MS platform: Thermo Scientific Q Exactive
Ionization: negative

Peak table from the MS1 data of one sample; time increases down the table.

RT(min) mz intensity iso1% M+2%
6.60 145.071 8.6e4 - -
6.61 182.009 1.1e5 - -
6.62 83.049 5.5e4 - -
6.62 104.069 3.8e4 - -
6.63 144.028 4.1e4 - -
6.65 187.097 2.0e5 10 -
6.66 159.939 2.9e4 - -
6.68 83.001 5.5e4 - -
6.68 194.906 3.8e4 - -
6.70 141.071 3.4e5 - -
6.71 74.024 2.5e5 - -
6.71 348.087 5.7e4 - -
6.72 71.013 2.7e5 - -
6.72 118.014 1.4e5 - -
6.72 166.023 3.3e4 - -
6.73 219.087 6.5e4 - -
6.73 83.001 4.5e4 - -
6.73 125.855 4.2e4 - -
6.73 243.083 3.5e4 - -
6.75 83.050 4.3e4 - -
6.76 182.922 5.3e4 - -
6.77 173.082 8.7e4 - -
6.78 98.956 3.1e4 - -
6.79 189.077 5.0e4 - -
6.80 157.050 8.7e4 - -
6.80 398.120 4.9e4 - -
6.81 186.104 1.8e5 - -
6.81 135.019 8.3e4 - -
6.81 123.947 8.1e4 - -
6.81 256.091 7.6e4 - -
6.81 125.945 6.2e4 - -
6.82 133.064 7.0e4 - -
6.83 135.021 2.1e5 - -
6.83 141.070 1.2e5 - -
6.83 132.965 1.0e5 - -
6.83 187.061 8.7e4 - -
6.83 123.858 8.4e4 - -
6.83 125.854 6.4e4 - -
6.83 288.120 4.3e4 - -
6.83 236.988 2.9e4 - -
6.84 176.817 4.7e4 - -
6.85 165.038 5.2e4 - -
6.86 133.063 9.9e4 - -
6.86 187.109 5.8e4 - -
6.87 217.072 4.8e4 - -
6.87 148.052 3.5e4 - -
6.88 132.086 3.7e4 - -
6.90 355.056 4.6e4 - -
6.90 664.117 3.6e4 - -
6.91 141.071 3.5e5 - -
6.91 273.053 1.5e5 - -
6.91 125.945 7.5e4 - -
6.91 121.072 3.1e4 - -
6.91 434.563 3.0e4 - -
6.92 134.866 2.1e5 - -
6.92 207.081 8.6e4 - -
6.92 178.815 5.7e4 - -
6.93 83.050 3.7e4 - -
6.93 172.961 2.9e4 - -
6.94 140.963 3.4e5 - -
6.95 150.921 1.1e5 - -
6.96 173.956 2.6e5 - -
6.97 223.798 3.0e5 - -
6.97 225.796 1.4e5 - -
6.98 224.803 2.2e5 - -
6.98 125.946 7.1e4 - -
6.98 238.877 6.6e4 - -
6.98 152.919 5.6e4 - -
6.98 83.050 3.8e4 - -
6.99 116.935 3.4e5 - -
6.99 221.800 2.6e5 - -
6.99 104.021 1.5e5 - -
6.99 226.801 1.3e5 - -
6.99 245.845 8.4e4 - -
6.99 125.855 8.0e4 - -
6.99 247.843 7.1e4 - -
6.99 236.879 6.9e4 - -
6.99 83.001 5.4e4 - -
6.99 227.794 3.4e4 - -
7.00 128.939 2.9e4 - -
7.01 124.905 1.0e5 - -
7.01 249.840 3.0e4 - -
7.02 157.871 6.9e4 - -
7.04 320.092 2.0e5 12 -
7.05 347.103 3.3e5 11 -
7.05 105.017 3.1e5 - -
7.05 205.072 1.3e5 - -
7.05 326.188 2.9e4 - -
7.05 369.085 2.9e4 - -
7.06 131.035 3.5e5 7 -
7.06 141.071 3.4e5 - -
7.08 144.066 1.6e5 - -
7.08 296.051 8.3e4 - -
7.08 170.046 8.0e4 - -
7.09 123.858 9.6e4 - -
7.09 148.052 3.2e4 - -
7.10 182.921 2.9e4 - -
7.12 141.071 3.3e5 - -
7.13 140.963 3.3e5 5 -
7.16 341.109 2.4e5 15 -
7.16 122.025 1.4e5 - -
7.16 483.133 5.5e4 - -
7.16 242.052 4.1e4 - -
7.17 404.105 7.3e4 - -
7.18 99.009 1.7e5 - -
7.18 199.055 4.7e4 - -
7.19 193.035 1.9e5 8 -
7.20 129.019 2.8e5 - -
7.23 134.866 2.7e5 - -
7.23 212.093 1.0e5 - -
7.23 283.029 3.2e4 - -
7.23 84.022 3.2e4 - -
7.24 157.872 1.3e5 - -
7.25 143.035 4.6e4 - -
7.25 182.922 3.6e4 - -
7.25 228.798 3.4e4 - -
7.25 166.994 2.9e4 - -
7.26 141.071 3.3e5 - -
7.27 784.149 3.1e4 - -
7.29 148.906 3.3e5 - -
7.29 159.869 5.8e4 - -
7.33 133.064 4.4e4 - -
7.33 146.103 4.2e4 - -
7.35 141.071 2.5e5 - -
7.35 125.855 7.0e4 - -
7.37 171.848 3.2e4 - -
7.39 169.849 9.3e4 - -
7.39 167.851 7.3e4 - -
7.39 216.830 6.8e4 - -
7.40 87.045 9.8e4 - -
7.40 156.998 7.6e4 - -
7.41 212.835 2.5e5 - -
7.41 214.833 2.5e5 - -
7.41 83.049 5.3e4 - -
7.42 141.070 3.3e5 - -
7.42 215.837 2.6e5 - -
7.42 123.946 1.0e5 - -
7.42 94.030 9.7e4 - -
7.42 182.009 9.0e4 - -
7.42 290.023 5.6e4 - -
7.44 144.030 3.0e4 - -
7.45 146.102 1.3e5 - -
7.45 217.836 1.1e5 - -
7.46 231.023 1.5e5 - -
7.46 228.049 1.5e5 - -
7.46 149.056 9.6e4 - -
7.46 359.045 5.1e4 - -
7.46 243.010 4.6e4 - -
7.47 250.031 2.1e5 10 -
7.47 288.120 1.3e5 - -
7.47 315.081 1.0e5 - -
7.47 123.858 9.3e4 - -
7.47 337.063 6.4e4 - -
7.47 332.034 6.0e4 - -
7.47 123.947 5.9e4 - -
7.47 519.075 5.6e4 - -
7.47 497.093 5.3e4 - -
7.47 125.946 4.3e4 - -
7.47 83.050 2.9e4 - -
7.48 147.043 3.7e4 - -
7.49 133.064 8.8e4 - -
7.49 100.040 3.3e4 - -
7.50 141.071 3.2e5 - -
7.50 100.031 8.8e4 - -
7.50 541.057 3.0e4 - -
7.51 475.111 3.7e4 - -
7.51 303.233 3.0e4 - -
7.53 105.960 4.0e4 - -
7.53 95.050 2.9e4 - -
7.54 140.963 2.1e5 - -
7.54 99.028 1.3e5 - -
7.54 124.899 3.2e4 - -
7.55 132.965 2.6e5 - -
7.55 305.904 8.3e4 - -
7.55 173.057 7.9e4 - -
7.55 100.031 7.8e4 - -
7.55 413.124 4.9e4 - -
7.55 206.942 3.4e4 - -
7.56 133.063 3.0e5 - -
7.56 664.117 6.1e4 - -
7.56 155.108 2.9e4 - -
7.58 114.020 6.1e4 - -
7.58 303.145 3.5e4 - -
7.58 206.058 3.3e4 - -
7.58 254.078 3.0e4 - -
7.59 133.064 3.3e5 - -
7.59 308.080 1.4e5 - -
7.59 304.061 1.2e5 - -
7.59 306.250 9.6e4 - -
7.59 277.129 8.5e4 - -
7.59 657.124 5.6e4 - -
7.59 679.106 5.5e4 - -
7.59 288.066 4.5e4 - -
7.59 117.010 3.9e4 - -
7.59 273.092 3.3e4 - -
7.59 98.056 2.9e4 - -
7.59 404.044 2.9e4 - -
7.59 105.046 2.9e4 - -
7.60 141.071 2.8e5 - -
7.60 307.075 7.1e4 - -
7.60 305.045 5.0e4 - -
7.60 413.170 3.5e4 - -
7.61 71.013 2.4e5 - -
7.61 613.160 5.9e4 - -
7.61 159.011 4.0e4 - -
7.62 140.963 3.2e5 - -
7.62 95.952 8.4e4 - -
7.62 279.035 6.9e4 - -
7.62 83.001 5.0e4 - -
7.62 224.068 4.3e4 - -
7.62 235.991 4.3e4 - -
7.62 275.114 3.8e4 - -
7.62 312.172 3.6e4 - -
7.63 236.988 1.7e5 - -
7.63 118.014 1.4e5 - -
7.63 344.032 3.7e4 - -
7.63 430.390 3.4e4 - -
7.64 140.963 2.5e5 - -
7.64 272.089 2.3e5 - -
7.64 350.040 1.8e5 12 -
7.64 321.087 1.7e5 - -
7.64 307.073 9.4e4 - -
7.64 432.043 6.7e4 - -
7.64 635.142 6.6e4 - -
7.65 72.993 1.4e5 - -
7.65 410.061 9.3e4 - -
7.65 353.149 3.1e4 - -
7.66 132.965 3.2e5 - -
7.66 79.957 1.3e5 - -
7.66 305.056 3.3e4 - -
7.68 141.070 3.2e5 - -
7.68 125.950 3.8e4 - -
7.68 111.947 3.6e4 - -
7.70 410.563 5.8e4 42 -
7.71 133.064 3.2e5 - -
7.71 306.250 5.8e4 - -
7.71 135.040 5.7e4 - -
7.71 372.022 5.3e4 - -
7.73 179.038 1.6e5 - -
7.73 88.040 1.2e5 - -
7.74 140.963 3.1e5 5 -
7.75 100.004 7.2e4 - -
7.75 133.033 4.2e4 - -
7.76 403.555 5.8e4 - -
7.77 123.858 7.2e4 - -
7.78 140.963 3.0e5 - -
7.79 247.971 3.5e4 - -
7.79 236.015 3.0e4 - -
7.80 305.161 3.2e4 - -
7.81 141.071 3.0e5 - -
7.81 123.947 7.2e4 - -
7.81 125.945 5.5e4 - -
7.83 123.858 7.4e4 - -
7.83 125.855 5.1e4 - -
7.87 142.051 5.1e4 - -
7.89 140.963 3.1e5 - -
7.90 221.800 1.6e5 - -
7.91 112.041 1.0e5 - -
7.91 101.981 3.0e4 - -
7.92 140.963 2.2e5 - -
7.94 182.043 5.0e4 - -
7.98 83.001 4.8e4 - -
7.99 225.796 8.7e4 - -
8.02 394.135 3.4e4 - -
8.02 182.921 3.1e4 - -
8.04 141.071 3.1e5 - -
8.07 141.071 1.9e5 - -
8.08 143.991 1.3e5 - -
8.08 123.947 6.8e4 - -
8.10 246.981 1.3e5 - -
8.10 204.970 1.3e5 - -
8.11 141.071 3.0e5 - -
8.11 270.942 4.9e4 - -
8.11 182.922 3.8e4 - -
8.13 286.974 6.2e4 - -
8.13 132.966 3.0e4 - -
8.14 159.869 4.8e4 - -
8.15 155.874 3.3e5 - -
8.15 179.038 1.6e5 - -
8.15 157.872 1.1e5 - -
8.17 226.801 8.5e4 - -
8.17 157.871 6.5e4 - -
8.18 84.028 1.3e5 - -
8.18 228.799 2.9e4 - -
8.19 223.798 1.7e5 - -
8.19 242.176 8.7e4 - -
8.20 140.964 3.1e5 - -
8.20 156.998 6.1e4 - -
8.20 125.946 4.5e4 - -
8.20 83.050 4.3e4 - -
8.21 175.036 3.1e4 - -
8.22 245.845 4.5e4 - -
8.22 238.877 4.2e4 - -
8.23 263.012 4.6e4 - -
8.23 247.843 4.2e4 - -
8.23 140.998 2.9e4 - -
8.25 179.038 1.5e5 - -
8.25 310.935 3.8e4 - -
8.27 141.071 3.4e5 - -
8.28 206.058 6.1e4 - -
8.29 403.555 2.8e5 26 -
8.29 413.123 7.8e4 - -
8.29 245.103 6.9e4 - -
8.29 383.052 6.4e4 - -
8.29 233.103 6.1e4 - -
8.29 236.879 4.6e4 - -
8.29 302.533 4.0e4 - -
8.30 304.115 1.4e5 - -
8.30 606.074 1.3e5 21 -
8.30 217.108 5.4e4 - -
8.30 219.562 4.0e4 - -
8.31 224.803 1.8e5 - -
8.31 179.038 1.7e5 - -
8.31 141.072 1.4e5 - -
8.31 231.087 7.7e4 - -
8.31 123.858 7.4e4 - -
8.31 83.001 6.0e4 - -
8.31 125.854 5.8e4 - -
8.31 253.086 3.5e4 - -
8.31 120.987 3.2e4 - -
8.31 155.064 3.2e4 - -
8.32 382.550 2.0e5 - -
8.33 151.026 6.8e4 - -
8.33 203.067 3.2e4 - -
8.35 270.003 1.7e5 - -
8.38 103.957 1.8e5 - -
8.39 180.923 1.3e5 - -
8.39 282.948 9.2e4 - -
8.39 240.938 3.7e4 - -
8.39 276.931 3.3e4 - -
8.40 98.956 3.0e5 - -
8.40 200.945 2.3e5 - -
8.40 178.963 1.8e5 - -
8.40 136.863 1.7e5 - -
8.40 105.955 9.7e4 - -
8.40 98.964 6.0e4 - -
8.40 194.928 5.2e4 - -
8.40 138.860 3.2e4 - -
8.41 134.865 3.4e5 - -
8.41 216.909 8.9e4 - -
8.41 118.942 8.2e4 - -
8.41 123.946 6.5e4 - -
8.41 260.873 6.4e4 - -
8.41 83.049 5.2e4 - -
8.41 97.959 5.1e4 - -
8.42 136.862 5.9e4 - -
8.42 238.891 4.8e4 - -
8.43 134.866 2.1e5 - -
8.43 247.119 3.1e4 - -
8.43 156.912 3.0e4 - -
8.44 96.990 7.1e4 - -
8.45 106.041 1.2e5 - -
8.45 125.945 4.9e4 - -
8.45 121.072 3.1e4 - -
8.46 141.071 3.4e5 5 -
8.46 110.985 1.6e5 - -
8.46 271.998 6.2e4 - -
8.46 182.922 5.6e4 - -
8.47 189.052 5.4e4 - -
8.47 283.028 3.6e4 - -
8.48 78.959 1.7e5 - -
8.49 149.945 2.9e5 - -
8.49 202.026 8.2e4 - -
8.49 314.946 5.9e4 - -
8.49 162.960 3.7e4 - -
8.49 179.919 3.1e4 - -
8.51 328.984 4.3e4 - -
8.53 202.029 4.1e4 - -
8.56 141.071 2.8e5 - -
8.56 123.947 5.5e4 - -
8.56 125.855 4.4e4 - -
8.56 125.946 4.1e4 - -
8.59 383.548 3.5e4 - -
8.60 140.963 3.3e5 - -
8.60 383.052 2.5e5 - -
8.60 766.108 4.9e4 - -
8.60 393.541 4.7e4 - -
8.61 141.070 3.1e5 - -
8.61 219.562 7.4e4 - -
8.61 217.108 5.1e4 - -
8.61 628.056 4.4e4 - -
8.61 612.094 3.6e4 - -
8.61 440.132 3.2e4 - -
8.64 174.016 3.0e5 - -
8.64 302.533 1.1e5 - -
8.65 171.006 2.0e5 - -
8.65 83.001 4.7e4 - -
8.67 140.964 2.8e5 - -
8.70 175.025 5.1e4 - -
8.71 141.070 3.0e5 - -
8.71 217.072 5.5e4 - -
8.73 203.056 7.6e4 - -
8.73 92.025 5.7e4 - -
8.74 141.070 2.9e5 - -
8.74 540.053 1.6e5 18 -
8.74 744.105 5.8e4 - -
8.74 684.084 4.0e4 - -
8.75 220.996 5.1e4 - -
8.78 141.070 3.1e5 - -
8.78 256.996 4.2e4 - -
